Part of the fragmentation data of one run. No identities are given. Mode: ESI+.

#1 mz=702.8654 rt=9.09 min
mz = [114.9400, 129.9881, 158.9622, 197.9761, 210.1057, 214.1456, 226.9509, 227.9576, 242.9286, 265.9628, 277.1419, 294.9417, 362.9210, 363.9462, 365.1333, 365.1819, 429.2668, 430.9099, 430.9811, 437.8787, 551.3323, 566.8865, 572.9327, 579.9744, 605.5535, 609.2977, 677.8050, 702.8655]
intensity = [9, 9, 21, 7, 8, 8, 100, 23, 7, 9, 8, 16, 18, 9, 11, 8, 7, 47, 7, 8, 8, 7, 7, 7, 8, 9, 8, 7]

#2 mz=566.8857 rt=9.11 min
mz = [68.9344, 75.9578, 130.0021, 135.0700, 158.9664, 159.9666, 226.9515, 227.9410, 227.9631, 228.9536, 265.9686, 294.9352, 295.9449, 304.9818, 345.9381, 356.8065, 360.9878, 361.1502, 362.9163, 391.9146, 399.1355, 431.9145, 464.9820, 551.3373, 563.5172, 564.9177, 565.1588, 565.3573]
intensity = [13, 11, 7, 7, 68, 8, 100, 7, 14, 9, 10, 16, 9, 7, 7, 7, 7, 8, 12, 8, 9, 7, 7, 7, 9, 10, 8, 9]

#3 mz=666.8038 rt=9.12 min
mz = [103.0009, 129.9812, 135.0009, 158.9653, 197.9790, 200.9530, 226.9511, 266.0081, 283.2686, 294.9451, 311.2966, 328.2265, 362.9267, 430.9216, 431.8954, 461.1097, 461.3531, 482.9200, 498.9038, 554.3154, 566.8713, 625.7420, 626.8417, 641.1456, 662.1030, 663.5553, 664.5675, 664.8175]
intensity = [18, 18, 28, 47, 24, 17, 100, 18, 18, 34, 36, 17, 35, 36, 17, 20, 20, 18, 18, 20, 17, 17, 20, 20, 18, 57, 22, 17]

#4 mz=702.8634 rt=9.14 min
mz = [57.0062, 129.9886, 158.9667, 159.9642, 189.2395, 190.1597, 226.9506, 227.9576, 241.0637, 254.8040, 265.9636, 294.9402, 335.3073, 337.1120, 362.9249, 363.9295, 364.9316, 365.1388, 371.7242, 430.9135, 431.9236, 433.2936, 459.1310, 498.8989, 500.9352, 567.0374, 658.7922, 678.4894]
intensity = [7, 6, 11, 6, 6, 6, 100, 14, 7, 6, 14, 10, 6, 6, 57, 8, 7, 13, 6, 36, 11, 6, 6, 14, 7, 7, 8, 7]

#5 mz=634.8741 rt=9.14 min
mz = [66.0804, 158.9635, 177.0592, 179.9789, 181.9396, 197.9792, 226.9514, 227.9523, 228.9871, 229.0413, 229.2881, 260.8672, 265.9694, 266.9788, 283.2699, 295.0256, 298.9801, 300.2191, 325.2364, 338.9692, 362.9212, 363.9143, 393.9527, 447.4258, 539.0206, 547.3391, 566.2943, 631.9204]
intensity = [10, 28, 9, 12, 10, 9, 100, 8, 9, 8, 7, 8, 8, 8, 9, 13, 11, 9, 11, 7, 9, 10, 10, 10, 9, 11, 8, 9]

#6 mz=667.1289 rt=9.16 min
mz = [120.9604, 129.9957, 130.8811, 158.9647, 183.9945, 226.9524, 227.9503, 265.9565, 266.9756, 283.2659, 284.2696, 284.3185, 304.9772, 362.9321, 371.2415, 430.9153, 431.9124, 560.1597, 588.0626, 628.4464, 628.7854, 629.1096, 630.9812, 647.1062, 655.7999, 663.5632, 665.4531, 667.1266]
intensity = [21, 16, 20, 32, 18, 100, 19, 25, 19, 64, 29, 17, 24, 32, 17, 46, 17, 21, 18, 18, 17, 20, 19, 17, 17, 49, 20, 85]

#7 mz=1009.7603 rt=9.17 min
mz = [226.9522, 237.9821, 265.9615, 294.9462, 329.0090, 362.1111, 362.9246, 364.9241, 414.6738, 430.9163, 431.9134, 465.2311, 469.9243, 470.9177, 566.8951, 599.3416, 605.8950, 664.9361, 673.9004, 685.4217, 702.8737, 702.9384, 770.8352, 809.8541, 838.8330, 877.8461, 944.9854, 1009.7495]
intensity = [59, 20, 47, 30, 14, 13, 37, 15, 16, 100, 14, 14, 23, 13, 19, 13, 33, 13, 13, 14, 13, 13, 18, 16, 19, 23, 13, 60]

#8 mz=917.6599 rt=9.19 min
mz = [158.9664, 226.9530, 227.9522, 238.2808, 265.9619, 269.1470, 353.0531, 380.1984, 381.2802, 430.8961, 440.8760, 440.9340, 441.9622, 447.9069, 459.8939, 469.3229, 480.9690, 515.8962, 605.9075, 691.0134, 692.8336, 783.6026, 864.2613, 886.6766, 888.1042, 889.1703, 915.7072, 917.6732]
intensity = [36, 53, 29, 22, 40, 29, 22, 26, 22, 31, 22, 21, 25, 40, 21, 25, 24, 21, 41, 21, 21, 26, 23, 27, 24, 25, 27, 100]

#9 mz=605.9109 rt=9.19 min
mz = [57.9332, 58.0559, 59.9714, 129.9850, 158.9643, 197.9775, 211.0524, 226.9559, 227.0564, 236.9812, 265.9640, 266.9736, 268.9721, 304.9542, 362.9135, 365.1273, 376.9138, 401.9289, 428.9255, 453.0457, 469.9160, 473.3246, 492.0783, 511.9159, 516.3027, 541.9698, 564.9417, 603.4025]
intensity = [10, 12, 10, 12, 26, 22, 12, 32, 14, 15, 100, 11, 16, 11, 20, 11, 13, 19, 10, 16, 10, 12, 17, 10, 11, 10, 13, 12]

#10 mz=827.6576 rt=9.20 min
mz = [79.8697, 100.0836, 128.9455, 129.9858, 158.9619, 213.0473, 226.9521, 240.0335, 243.9451, 262.7814, 265.9650, 271.1535, 362.9281, 372.9480, 403.0741, 498.9032, 543.9249, 590.7413, 621.5660, 631.5702, 689.9650, 690.0048, 702.8660, 791.0283, 807.5331, 825.0819, 825.7367, 827.6643]
intensity = [10, 8, 8, 22, 25, 8, 26, 9, 9, 11, 28, 8, 10, 9, 9, 9, 8, 9, 8, 11, 9, 9, 10, 12, 9, 8, 11, 100]

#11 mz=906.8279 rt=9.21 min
mz = [109.0298, 151.9686, 226.9514, 265.9658, 269.8781, 316.8991, 362.9261, 430.9196, 431.9232, 469.9173, 470.2709, 473.1255, 498.9009, 499.8985, 500.9750, 561.5027, 566.8880, 567.8817, 599.5018, 605.9084, 606.9445, 634.8734, 702.8657, 706.9734, 770.8428, 782.9734, 838.8373, 903.6600]
intensity = [14, 15, 100, 37, 14, 14, 78, 33, 22, 14, 14, 14, 39, 15, 15, 15, 41, 24, 14, 16, 15, 31, 25, 14, 17, 16, 22, 20]

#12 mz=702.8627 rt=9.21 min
mz = [129.9862, 136.9391, 153.0614, 158.9658, 200.0211, 226.9507, 231.1888, 243.1023, 294.9418, 296.0818, 322.9309, 340.8900, 354.8898, 362.9301, 365.1370, 366.1354, 401.9307, 430.9135, 431.9471, 467.0553, 485.1117, 498.8988, 507.2565, 658.7918, 659.4656, 680.4846, 683.4911, 695.8566]
intensity = [7, 6, 8, 16, 6, 100, 7, 7, 11, 8, 7, 7, 8, 33, 9, 7, 9, 26, 8, 6, 6, 11, 6, 7, 8, 7, 6, 7]

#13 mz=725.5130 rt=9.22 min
mz = [136.0610, 158.9644, 224.1980, 226.9508, 265.9619, 284.9053, 290.9684, 294.9367, 333.9539, 337.0899, 362.9258, 362.9626, 435.2284, 526.9062, 558.8470, 647.4902, 660.5844, 667.1216, 677.4949, 685.4357, 686.4421, 687.4815, 689.4825, 703.4724, 722.5753, 722.9835, 723.5232, 725.5070]
intensity = [11, 11, 10, 37, 58, 11, 13, 12, 21, 12, 20, 11, 13, 11, 11, 10, 13, 12, 11, 35, 23, 11, 18, 12, 16, 11, 11, 100]

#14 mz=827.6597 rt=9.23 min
mz = [67.0246, 129.9863, 147.0047, 158.9274, 158.9680, 175.9446, 197.9710, 216.9282, 217.0805, 226.9530, 265.9615, 268.9614, 333.1810, 334.9727, 362.9149, 465.7936, 537.9138, 539.3675, 573.3959, 599.4465, 689.4750, 689.9745, 690.4708, 768.5533, 802.5697, 824.9063, 826.0832, 827.6600]
intensity = [10, 19, 12, 11, 15, 12, 17, 10, 10, 27, 19, 14, 10, 11, 33, 10, 10, 13, 11, 13, 14, 10, 11, 11, 13, 11, 11, 100]

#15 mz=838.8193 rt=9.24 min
mz = [158.9663, 226.9514, 265.9685, 294.9408, 303.9450, 304.9616, 326.8273, 362.9275, 362.9839, 420.8843, 430.9137, 431.9582, 434.9471, 447.3044, 469.9306, 498.9055, 499.9097, 538.9335, 566.8892, 566.9528, 634.8785, 635.8862, 702.8434, 733.8771, 771.6157, 794.5233, 809.8642, 835.7124]
intensity = [19, 100, 21, 13, 12, 16, 11, 32, 13, 11, 66, 13, 11, 10, 12, 16, 11, 10, 51, 13, 13, 11, 13, 11, 11, 11, 13, 12]

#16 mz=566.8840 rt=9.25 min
mz = [129.9842, 158.9250, 158.9671, 159.9669, 191.0632, 198.8730, 210.0861, 226.9514, 227.9596, 228.9604, 267.1320, 294.9402, 297.1611, 304.9651, 308.0495, 311.3072, 320.8624, 322.9388, 353.2742, 413.1937, 430.9753, 431.9081, 441.3486, 499.3129, 525.3202, 563.5681, 564.2481, 564.3727]
intensity = [8, 6, 25, 8, 6, 6, 6, 100, 6, 7, 9, 7, 6, 7, 7, 11, 7, 6, 6, 6, 8, 6, 9, 6, 6, 8, 6, 8]

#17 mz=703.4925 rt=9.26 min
mz = [129.9881, 155.1128, 158.9614, 167.1196, 197.9644, 226.9498, 227.9510, 228.9514, 260.9896, 265.9630, 283.2622, 323.0352, 352.7362, 362.9295, 365.1308, 430.9105, 454.9276, 468.3808, 498.9019, 499.3751, 566.8885, 607.4161, 657.9105, 667.1539, 677.4832, 678.4749, 699.6187, 703.4977]
intensity = [14, 6, 18, 5, 6, 100, 8, 6, 6, 16, 6, 6, 7, 30, 8, 30, 5, 6, 8, 6, 12, 5, 6, 8, 7, 5, 6, 22]

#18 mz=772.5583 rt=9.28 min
mz = [142.9084, 158.9639, 184.9585, 217.0772, 226.9515, 265.9607, 265.9919, 294.9370, 324.0038, 327.0500, 353.0530, 362.9260, 363.9293, 401.9273, 430.9117, 469.9196, 491.3727, 498.8963, 500.9528, 545.1730, 566.8939, 570.8171, 600.4661, 631.9501, 673.8769, 738.5594, 769.1309, 772.5608]
intensity = [9, 16, 10, 10, 100, 16, 14, 19, 9, 9, 9, 61, 11, 13, 55, 20, 9, 11, 9, 9, 17, 9, 12, 9, 9, 9, 12, 27]

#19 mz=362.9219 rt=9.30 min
mz = [66.8877, 90.9771, 108.8824, 117.0150, 140.0513, 143.8202, 158.9662, 159.1804, 164.9031, 176.9188, 190.0143, 226.9521, 229.9628, 243.1022, 246.1251, 256.2278, 264.1885, 268.2960, 275.1529, 294.1210, 299.1965, 320.1924, 329.1710, 329.7199, 350.1893, 361.1540, 361.2531, 361.2776]
intensity = [16, 29, 31, 16, 26, 25, 100, 13, 26, 19, 16, 51, 13, 22, 19, 16, 19, 19, 20, 16, 17, 16, 13, 26, 13, 17, 19, 15]

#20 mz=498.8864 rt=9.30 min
mz = [47.0002, 56.0836, 72.9994, 90.9733, 91.0093, 112.9829, 113.0632, 158.9636, 159.9662, 179.9734, 221.9735, 223.0858, 226.9526, 227.9554, 294.9419, 295.9346, 296.0885, 320.8617, 337.0861, 347.1262, 362.9159, 365.1288, 414.2766, 418.9678, 430.9165, 435.2366, 496.9995, 497.3143]
intensity = [12, 12, 9, 11, 14, 12, 9, 57, 8, 11, 14, 9, 100, 8, 9, 9, 10, 14, 8, 11, 9, 15, 10, 9, 9, 13, 8, 13]

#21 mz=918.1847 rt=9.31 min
mz = [158.9638, 221.9794, 226.9523, 226.9801, 244.3004, 265.9604, 291.1481, 298.9730, 341.1396, 348.2682, 366.1859, 401.9319, 430.9135, 440.9608, 445.9588, 447.8937, 469.9190, 507.3952, 507.9552, 558.8563, 566.8661, 644.8969, 673.8870, 780.9084, 782.9676, 869.3304, 913.7789, 915.9136]
intensity = [31, 31, 100, 56, 30, 44, 28, 28, 29, 28, 29, 54, 87, 33, 45, 33, 39, 27, 30, 28, 29, 28, 31, 40, 28, 28, 28, 40]

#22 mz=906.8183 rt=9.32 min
mz = [185.8383, 226.9506, 227.9529, 257.2727, 304.9782, 362.9257, 381.0709, 430.9113, 430.9933, 432.9145, 435.3152, 469.9159, 487.0140, 498.9062, 536.2168, 537.8987, 566.8857, 605.9041, 634.8609, 692.9427, 702.8659, 770.8470, 859.4386, 876.1548, 903.7100, 904.1481, 904.6328, 904.6747]
intensity = [15, 100, 18, 17, 16, 56, 16, 90, 16, 26, 15, 21, 24, 43, 17, 19, 59, 20, 33, 17, 27, 15, 17, 14, 21, 16, 17, 17]

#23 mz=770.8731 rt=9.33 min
mz = [148.0404, 156.8707, 158.9621, 158.9796, 226.9509, 243.9306, 256.7754, 265.9649, 266.9883, 294.1243, 333.9574, 349.1815, 362.9269, 399.2426, 401.9344, 426.0185, 430.9122, 440.9497, 469.9160, 498.9029, 566.8792, 656.4866, 657.4753, 669.4498, 704.5483, 738.9913, 747.5511, 767.0670]
intensity = [7, 6, 41, 6, 100, 6, 6, 10, 6, 6, 6, 6, 44, 7, 8, 6, 51, 6, 7, 17, 14, 7, 6, 7, 8, 10, 7, 7]

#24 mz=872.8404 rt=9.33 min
mz = [64.9953, 158.9623, 198.1216, 207.9468, 226.9516, 265.9618, 294.9593, 351.0493, 357.9377, 362.9214, 401.9372, 430.9119, 444.8885, 496.1264, 498.8978, 508.9370, 523.1971, 537.9127, 566.8945, 635.9348, 702.8693, 702.9130, 741.8921, 802.1116, 845.5746, 847.5822, 869.6258, 869.8637]
intensity = [14, 13, 13, 16, 100, 32, 28, 14, 13, 60, 17, 45, 15, 16, 39, 13, 13, 14, 21, 14, 13, 13, 19, 13, 13, 14, 14, 13]

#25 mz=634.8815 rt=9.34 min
mz = [53.9656, 86.9619, 90.9801, 103.0112, 120.9889, 129.9861, 132.9846, 158.9648, 161.0147, 181.9531, 183.1701, 184.9803, 189.0510, 191.0740, 193.0415, 205.9705, 226.9535, 227.9510, 245.0690, 258.0743, 282.2703, 286.1622, 304.9649, 319.1619, 350.8264, 363.9221, 428.9752, 603.3646]
intensity = [15, 11, 11, 14, 12, 11, 14, 50, 14, 13, 10, 14, 13, 10, 12, 11, 100, 13, 11, 11, 12, 13, 17, 11, 13, 13, 11, 13]

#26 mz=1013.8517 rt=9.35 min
mz = [59.9591, 129.9867, 158.9651, 197.9760, 226.9557, 227.9653, 265.9617, 266.9678, 319.1903, 343.2182, 359.2224, 362.9189, 401.9373, 423.3312, 430.9146, 469.9334, 488.8772, 492.2242, 498.9009, 566.8829, 627.8785, 673.9139, 742.9276, 976.7089, 977.8589, 1010.7285, 1011.9898, 1012.2664]
intensity = [12, 12, 18, 13, 100, 12, 48, 12, 11, 15, 16, 18, 27, 12, 17, 21, 11, 11, 13, 13, 13, 11, 11, 17, 11, 16, 11, 13]

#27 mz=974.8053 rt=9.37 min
mz = [151.0755, 158.9661, 183.8895, 214.1579, 226.9560, 265.9612, 268.9615, 294.9348, 353.9210, 362.8914, 362.9277, 362.9823, 363.9309, 401.9424, 430.9126, 432.9052, 460.9740, 498.9051, 537.9050, 538.8875, 566.8942, 575.8841, 634.8807, 635.8531, 673.0009, 702.8508, 770.8574, 775.0331]
intensity = [16, 21, 26, 20, 63, 42, 16, 24, 19, 16, 69, 18, 16, 37, 100, 21, 17, 30, 25, 17, 29, 16, 28, 23, 17, 39, 51, 16]

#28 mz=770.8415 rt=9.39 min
mz = [158.9664, 159.9729, 197.9803, 226.9520, 227.9630, 236.9979, 265.9668, 294.9407, 295.9587, 362.9242, 392.0094, 416.9808, 428.9708, 430.9135, 430.9911, 434.2833, 454.9099, 467.8294, 498.8959, 566.8876, 577.3969, 605.8969, 682.0263, 711.8090, 739.0001, 767.0702, 767.4931, 769.1989]
intensity = [18, 6, 6, 100, 17, 6, 10, 11, 7, 44, 7, 6, 6, 30, 8, 7, 7, 7, 13, 7, 7, 6, 7, 6, 6, 10, 6, 6]

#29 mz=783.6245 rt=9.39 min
mz = [129.9891, 135.0031, 158.9687, 214.1139, 226.9510, 237.9587, 238.9996, 265.9625, 294.9456, 301.0638, 304.9577, 309.9364, 365.1557, 379.8999, 406.1300, 498.8723, 531.0957, 628.7653, 636.8786, 660.9732, 716.5330, 746.6498, 750.2238, 761.8528, 764.1707, 781.0220, 782.0779, 783.6322]
intensity = [42, 22, 59, 14, 50, 14, 15, 31, 17, 15, 14, 15, 16, 14, 14, 21, 14, 15, 14, 19, 15, 18, 19, 18, 17, 15, 20, 100]

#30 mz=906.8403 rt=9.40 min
mz = [158.9628, 226.9487, 255.9384, 265.9652, 294.9392, 312.0193, 333.9759, 362.9218, 401.9388, 430.9107, 431.9171, 469.9327, 498.8997, 512.3434, 537.9305, 566.8929, 634.8755, 651.4481, 673.8824, 688.9608, 702.8712, 770.8499, 780.7332, 838.8298, 840.0396, 904.6726, 905.1207, 905.1719]
intensity = [43, 97, 16, 21, 16, 18, 16, 82, 22, 100, 20, 20, 47, 18, 21, 18, 43, 15, 25, 16, 16, 26, 15, 25, 18, 47, 23, 24]

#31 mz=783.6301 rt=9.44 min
mz = [82.9121, 107.9631, 129.9862, 158.9661, 183.1026, 217.0742, 224.9369, 226.9510, 228.9508, 255.2261, 304.9783, 325.1428, 331.2124, 362.9234, 414.3454, 430.9133, 488.2216, 560.1779, 629.4580, 647.5405, 656.1811, 660.5075, 716.1918, 724.8112, 763.8787, 780.0714, 781.6209, 783.6313]
intensity = [14, 15, 24, 30, 12, 13, 15, 13, 17, 13, 12, 20, 15, 25, 13, 13, 13, 13, 14, 13, 15, 15, 17, 19, 12, 30, 17, 100]

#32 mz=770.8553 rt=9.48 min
mz = [71.0052, 113.9340, 129.9855, 133.9056, 158.9650, 195.0037, 205.8477, 226.9525, 227.9523, 228.9534, 265.9637, 294.9500, 336.9185, 343.0302, 362.9274, 401.9361, 430.9136, 431.9269, 469.9306, 498.8979, 519.2302, 545.2987, 566.8932, 567.9070, 569.8629, 634.8441, 768.8611, 769.1809]
intensity = [6, 7, 9, 6, 14, 7, 8, 100, 10, 9, 15, 15, 6, 6, 46, 8, 50, 7, 6, 12, 7, 7, 15, 7, 6, 6, 8, 7]

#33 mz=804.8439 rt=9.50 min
mz = [68.0458, 150.9678, 158.9650, 226.9529, 256.9542, 265.9609, 266.9676, 294.9330, 341.0517, 362.9309, 387.8474, 420.8857, 430.9135, 432.9150, 447.9006, 462.8709, 469.9331, 566.8958, 674.8790, 702.8831, 772.5465, 775.0448, 783.8421, 801.5889, 801.9548, 802.0933, 802.2239, 802.6086]
intensity = [14, 13, 21, 100, 13, 40, 22, 21, 13, 51, 13, 18, 74, 14, 13, 14, 20, 28, 14, 15, 13, 14, 19, 24, 22, 24, 24, 24]

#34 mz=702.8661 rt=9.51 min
mz = [90.9776, 147.9776, 149.0147, 158.9645, 198.0043, 205.7563, 226.9511, 227.9651, 236.9016, 294.9411, 305.2459, 329.0052, 334.2157, 361.2423, 362.9284, 363.0839, 366.1476, 430.9139, 431.9162, 432.9007, 435.3115, 498.9299, 506.0482, 508.9284, 547.3528, 601.4216, 677.8522, 683.1586]
intensity = [8, 8, 6, 53, 7, 8, 100, 6, 5, 7, 6, 6, 6, 9, 23, 7, 7, 10, 6, 7, 7, 6, 6, 6, 6, 6, 6, 7]

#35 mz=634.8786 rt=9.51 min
mz = [90.9762, 129.9894, 158.9650, 162.9404, 168.1439, 184.8882, 197.9651, 212.0993, 217.1417, 226.9516, 227.9524, 228.9697, 228.9961, 240.9525, 259.9622, 268.0487, 284.2780, 291.1754, 318.1677, 320.8654, 349.2301, 358.9432, 362.9135, 428.1474, 430.8998, 435.2451, 631.6303, 633.2855]
intensity = [10, 18, 81, 12, 12, 18, 12, 14, 10, 100, 12, 12, 10, 10, 11, 12, 11, 10, 10, 12, 11, 13, 14, 10, 10, 11, 10, 12]

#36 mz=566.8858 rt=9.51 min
mz = [103.1120, 129.0991, 134.9985, 158.9654, 188.0542, 208.0645, 226.9511, 227.0988, 227.9525, 230.9289, 231.1102, 265.1333, 265.9692, 269.0784, 282.2734, 283.2899, 293.1637, 299.1829, 299.3067, 309.3275, 310.3084, 327.3230, 362.9475, 413.0313, 430.9993, 435.8925, 522.2292, 564.4501]
intensity = [16, 12, 13, 93, 12, 11, 100, 11, 16, 8, 19, 9, 8, 11, 14, 11, 12, 11, 9, 12, 24, 14, 13, 13, 9, 12, 11, 18]

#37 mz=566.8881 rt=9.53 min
mz = [93.9156, 129.9841, 134.0553, 143.8466, 158.9633, 159.9667, 160.9642, 184.8910, 191.9132, 223.1276, 226.9523, 227.9501, 236.9966, 282.2867, 283.2867, 295.0257, 301.2128, 309.3347, 310.3081, 310.3379, 311.0823, 311.3243, 328.3308, 364.9469, 366.9058, 496.9602, 509.3999, 535.8309]
intensity = [6, 7, 6, 6, 39, 8, 6, 9, 6, 7, 100, 14, 6, 7, 8, 6, 7, 6, 8, 7, 5, 11, 6, 6, 6, 5, 7, 9]

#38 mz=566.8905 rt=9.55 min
mz = [90.9769, 132.9915, 136.0426, 158.9639, 159.0101, 159.9668, 159.9895, 161.0147, 161.8535, 162.9465, 164.9315, 180.0751, 206.9019, 218.9271, 226.9509, 269.9960, 282.2912, 284.2784, 284.8419, 310.3093, 310.3383, 329.2437, 344.1472, 362.2210, 396.8354, 425.1743, 430.9172, 466.2956]
intensity = [14, 10, 9, 100, 8, 8, 9, 10, 9, 8, 9, 9, 7, 7, 81, 9, 7, 7, 7, 7, 7, 11, 9, 7, 8, 8, 9, 9]

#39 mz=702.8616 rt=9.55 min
mz = [90.9767, 90.9943, 129.9914, 156.9557, 158.9638, 189.0701, 197.9961, 226.9519, 227.9492, 228.9521, 250.9655, 252.8844, 285.1944, 294.9373, 295.9378, 362.9220, 390.9907, 391.0851, 395.2920, 427.0418, 430.9126, 470.8409, 566.1338, 658.4916, 666.4550, 677.8168, 684.7194, 700.0389]
intensity = [5, 6, 5, 5, 48, 5, 4, 100, 17, 10, 5, 5, 6, 9, 5, 5, 5, 5, 5, 5, 8, 5, 5, 5, 6, 7, 7, 5]

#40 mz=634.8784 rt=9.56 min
mz = [47.9070, 62.9692, 90.9761, 129.9887, 151.1048, 158.9642, 161.1424, 193.1466, 197.9653, 226.9536, 227.9624, 228.9556, 250.1346, 252.8749, 265.9696, 277.9906, 283.2567, 289.9183, 297.1369, 337.1166, 362.9227, 365.1256, 365.1902, 430.9178, 568.1321, 586.5450, 587.4314, 631.4761]
intensity = [5, 6, 16, 8, 7, 63, 5, 5, 6, 100, 11, 10, 5, 6, 5, 5, 6, 6, 5, 5, 27, 7, 7, 5, 5, 7, 6, 5]

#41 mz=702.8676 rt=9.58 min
mz = [90.9760, 95.0872, 116.8541, 146.9229, 158.9653, 159.9771, 170.9640, 179.1453, 181.9614, 189.2427, 192.1120, 200.9874, 208.0249, 226.9520, 227.9569, 228.9441, 265.9646, 294.9382, 295.0161, 318.9884, 337.1091, 362.9250, 365.1528, 366.1375, 430.9100, 431.8925, 435.2587, 494.8269]
intensity = [9, 6, 5, 5, 70, 12, 5, 6, 4, 5, 6, 6, 4, 100, 6, 5, 7, 7, 5, 4, 4, 22, 6, 8, 8, 5, 6, 5]

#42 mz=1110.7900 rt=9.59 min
mz = [226.9516, 227.9477, 265.9537, 362.9254, 430.9139, 431.0027, 431.9062, 432.9494, 498.9005, 499.9154, 566.8852, 567.8711, 634.8824, 652.3787, 658.7273, 702.8643, 770.8511, 838.8435, 839.8386, 872.8484, 906.8210, 940.8162, 974.8016, 1008.7899, 1013.8204, 1034.7510, 1042.8093, 1066.2197]
intensity = [100, 14, 15, 29, 73, 14, 29, 15, 32, 25, 42, 14, 35, 14, 14, 75, 23, 59, 15, 24, 22, 23, 46, 14, 14, 15, 32, 14]

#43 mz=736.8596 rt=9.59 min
mz = [86.1222, 129.9866, 158.9641, 225.1792, 226.9521, 227.9593, 228.9545, 264.8750, 265.9646, 296.1887, 335.1769, 354.8871, 362.9334, 364.9172, 401.9390, 422.9147, 430.9142, 430.9680, 432.9262, 498.9068, 499.8777, 533.9097, 566.8853, 633.6976, 702.8649, 704.4716, 707.2239, 716.5187]
intensity = [7, 9, 47, 7, 100, 7, 13, 8, 12, 8, 7, 7, 54, 9, 7, 7, 39, 7, 7, 30, 7, 7, 9, 10, 14, 7, 10, 9]

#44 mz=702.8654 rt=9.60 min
mz = [77.9675, 88.1229, 132.9871, 158.9651, 159.9749, 193.0943, 211.1857, 216.9166, 224.2104, 226.8921, 226.9521, 227.9588, 247.2563, 247.9509, 268.9811, 288.2012, 294.9388, 295.9422, 298.9188, 362.9272, 363.9268, 366.1488, 430.9171, 448.3314, 453.2159, 498.9019, 518.9774, 677.4913]
intensity = [3, 3, 3, 41, 3, 4, 3, 3, 3, 3, 100, 5, 3, 3, 3, 3, 8, 3, 3, 17, 3, 3, 6, 3, 3, 4, 3, 4]

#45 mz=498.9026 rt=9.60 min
mz = [90.9808, 103.0920, 104.9904, 119.0828, 140.0681, 158.9637, 159.1256, 159.9695, 160.9569, 162.9407, 175.1149, 182.8933, 184.8908, 202.9314, 203.9269, 226.9524, 227.9566, 227.9776, 234.1921, 252.8783, 271.2884, 295.0500, 302.2247, 302.9892, 430.9176, 434.9266, 435.3207, 474.9102]
intensity = [20, 8, 10, 11, 12, 100, 14, 8, 8, 11, 9, 7, 11, 12, 7, 97, 7, 8, 7, 7, 8, 8, 9, 10, 9, 13, 8, 11]

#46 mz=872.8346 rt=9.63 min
mz = [158.9661, 224.0166, 226.9508, 227.9541, 264.9424, 265.9652, 294.9427, 308.2934, 362.9242, 363.0272, 364.9430, 430.9114, 431.9229, 432.9263, 469.9122, 483.0121, 498.8998, 500.9160, 566.8939, 568.8962, 618.1554, 634.8716, 702.8580, 770.8486, 771.8475, 776.4499, 805.4273, 838.8356]
intensity = [14, 6, 100, 5, 6, 10, 12, 6, 47, 6, 5, 48, 16, 8, 8, 5, 24, 6, 31, 7, 5, 26, 31, 11, 7, 5, 6, 11]

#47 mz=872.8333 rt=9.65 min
mz = [87.0860, 158.9638, 226.9528, 228.9552, 281.1497, 283.0186, 289.2882, 294.9420, 333.9682, 362.9280, 364.9479, 401.9447, 430.9141, 431.0112, 431.9163, 455.8427, 469.9264, 498.8973, 566.8917, 567.0508, 634.8781, 697.7927, 702.8713, 702.9380, 703.8738, 770.8537, 815.4965, 838.8384]
intensity = [5, 24, 100, 7, 4, 4, 5, 6, 4, 39, 5, 6, 56, 4, 6, 5, 7, 24, 22, 4, 13, 4, 27, 4, 11, 14, 5, 6]

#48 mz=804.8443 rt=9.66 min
mz = [54.0152, 73.0759, 90.9827, 105.0084, 146.9886, 158.9628, 226.9522, 227.9600, 241.1034, 294.9373, 353.9948, 362.9271, 372.7134, 378.9543, 430.9141, 431.9176, 432.9003, 465.2217, 469.9206, 498.8982, 498.9647, 566.8896, 605.8618, 634.8735, 702.8616, 746.4640, 770.8403, 770.8844]
intensity = [5, 6, 5, 5, 6, 14, 100, 12, 6, 8, 6, 30, 5, 5, 52, 14, 7, 5, 5, 20, 5, 12, 6, 11, 27, 6, 6, 7]

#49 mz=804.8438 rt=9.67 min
mz = [47.0260, 158.9657, 226.9517, 252.1192, 327.0564, 362.9291, 386.9270, 413.2773, 422.8803, 430.9138, 469.9236, 471.2065, 498.9002, 566.8833, 567.8864, 570.7262, 622.5026, 634.8850, 702.8594, 704.8963, 714.8350, 773.4042, 782.1938, 783.1061, 790.0826, 800.4732, 801.6157, 802.0605]
intensity = [10, 23, 100, 10, 12, 54, 8, 8, 9, 45, 15, 11, 31, 15, 15, 10, 9, 25, 14, 9, 9, 11, 10, 10, 9, 9, 9, 16]

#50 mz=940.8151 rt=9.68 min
mz = [104.1056, 226.9525, 296.0540, 306.9016, 329.8818, 346.1745, 362.9313, 430.9063, 440.8745, 442.9235, 453.1042, 454.5063, 469.9470, 511.8702, 517.1020, 530.9019, 558.2966, 566.8751, 634.8531, 646.8723, 697.7611, 702.8768, 714.8190, 719.7397, 793.5125, 804.8222, 904.0607, 907.1603]
intensity = [46, 100, 33, 33, 40, 35, 66, 66, 34, 34, 40, 43, 33, 42, 34, 34, 39, 33, 34, 39, 35, 38, 34, 33, 33, 46, 39, 36]

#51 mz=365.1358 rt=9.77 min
mz = [119.0846, 131.0060, 133.1266, 151.0727, 155.9754, 158.0934, 158.9652, 178.8920, 188.8648, 200.8852, 202.1357, 203.8383, 213.1052, 216.9130, 233.2886, 236.8799, 243.1090, 258.1442, 267.8694, 272.8357, 288.8387, 290.8461, 293.8993, 308.8099, 312.3351, 328.3596, 362.2505, 365.1342]
intensity = [9, 9, 9, 8, 10, 11, 9, 11, 8, 11, 11, 8, 12, 12, 9, 8, 10, 9, 8, 9, 8, 10, 8, 8, 11, 9, 10, 100]

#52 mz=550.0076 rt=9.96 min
mz = [115.9584, 163.0850, 176.9374, 186.0255, 309.9503, 317.6854, 372.1573, 374.8589, 396.1933, 399.4494, 405.9494, 407.7864, 424.4646, 431.3212, 453.9728, 466.8060, 482.9812, 488.7447, 496.4767, 507.7402, 508.9846, 510.4950, 517.9915, 518.4961, 526.9885, 527.4904, 537.0186, 538.5033]
intensity = [100, 28, 24, 26, 24, 31, 23, 26, 23, 24, 23, 34, 30, 23, 27, 23, 23, 25, 26, 24, 35, 29, 42, 44, 27, 39, 23, 26]

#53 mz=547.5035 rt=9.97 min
mz = [115.9586, 166.9358, 173.8956, 214.0905, 249.9141, 252.1162, 290.9887, 337.1028, 343.0041, 380.4696, 383.6605, 423.8053, 433.2104, 435.0167, 444.8593, 454.9490, 462.9504, 470.9830, 474.5580, 501.1039, 507.9866, 508.9892, 509.4926, 517.9847, 518.4779, 518.9796, 523.9649, 526.9952]
intensity = [100, 13, 12, 14, 14, 13, 12, 17, 13, 12, 17, 12, 18, 12, 14, 17, 13, 13, 12, 14, 13, 31, 15, 27, 15, 13, 13, 35]

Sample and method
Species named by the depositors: Homo sapiens
Instrument: maXis
Study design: Swab samples were collected from a laptop surface and analysed by LC-MS/MS to profile surface chemistry.
Preparation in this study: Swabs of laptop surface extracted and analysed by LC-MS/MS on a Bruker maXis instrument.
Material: laptop surface swab
Setting: laptop surface
Reinjection: yes
Project: laptop v3
